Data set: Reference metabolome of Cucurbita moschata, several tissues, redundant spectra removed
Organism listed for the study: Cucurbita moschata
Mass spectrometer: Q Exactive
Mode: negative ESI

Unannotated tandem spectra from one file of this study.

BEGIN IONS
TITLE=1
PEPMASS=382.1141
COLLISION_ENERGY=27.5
382.114 55
249.061 11
220.061 11
202.050 49
158.060 100
154.061 14
132.044 26
87.007 15
75.007 18
71.013 10
END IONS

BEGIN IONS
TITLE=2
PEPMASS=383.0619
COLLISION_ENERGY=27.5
191.019 6
173.008 28
154.998 13
129.018 5
111.008 100
101.023 2
85.028 16
83.013 3
72.992 4
59.012 6
END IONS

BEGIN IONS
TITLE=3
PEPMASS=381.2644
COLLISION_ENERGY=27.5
381.264 7
363.254 16
296.195 8
295.191 100
279.196 25
278.184 7
277.181 78
217.002 11
61.987 7
59.012 10
END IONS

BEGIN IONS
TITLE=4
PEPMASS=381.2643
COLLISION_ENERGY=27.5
381.264 4
363.254 5
215.128 4
200.137 6
199.133 100
181.122 36
179.107 13
166.098 18
165.127 4
68.024 18
END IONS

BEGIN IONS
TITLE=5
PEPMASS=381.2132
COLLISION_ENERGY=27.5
321.192 6
161.045 5
152.995 3
101.023 5
85.028 2
78.958 2
71.013 5
59.013 100
END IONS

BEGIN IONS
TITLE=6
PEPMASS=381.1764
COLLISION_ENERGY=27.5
261.124 7
164.071 5
152.071 3
120.081 21
96.044 5
93.033 2
59.013 100
END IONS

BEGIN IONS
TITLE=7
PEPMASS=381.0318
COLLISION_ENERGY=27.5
381.032 38
138.008 2
137.006 60
93.033 3
80.964 100
79.956 5
71.058 2
END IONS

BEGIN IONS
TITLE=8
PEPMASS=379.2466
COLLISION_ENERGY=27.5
379.246 18
363.215 7
319.226 12
317.210 7
298.247 7
297.244 100
279.233 14
155.107 15
69.881 5
59.013 18
END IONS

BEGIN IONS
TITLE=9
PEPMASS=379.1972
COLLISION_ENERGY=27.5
59.013 100
END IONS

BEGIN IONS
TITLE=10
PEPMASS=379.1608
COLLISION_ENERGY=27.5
379.159 9
295.103 18
119.034 26
113.023 20
101.060 19
101.023 31
89.023 52
85.028 13
71.013 49
59.013 100
END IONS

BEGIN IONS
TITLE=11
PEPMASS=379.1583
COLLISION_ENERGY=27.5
379.158 60
375.127 3
117.928 5
116.927 100
115.920 39
100.925 5
99.925 74
69.949 7
END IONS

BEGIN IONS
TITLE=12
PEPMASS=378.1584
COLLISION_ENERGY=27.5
378.155 4
297.152 3
155.102 4
154.098 100
126.995 12
68.024 39
61.987 16
END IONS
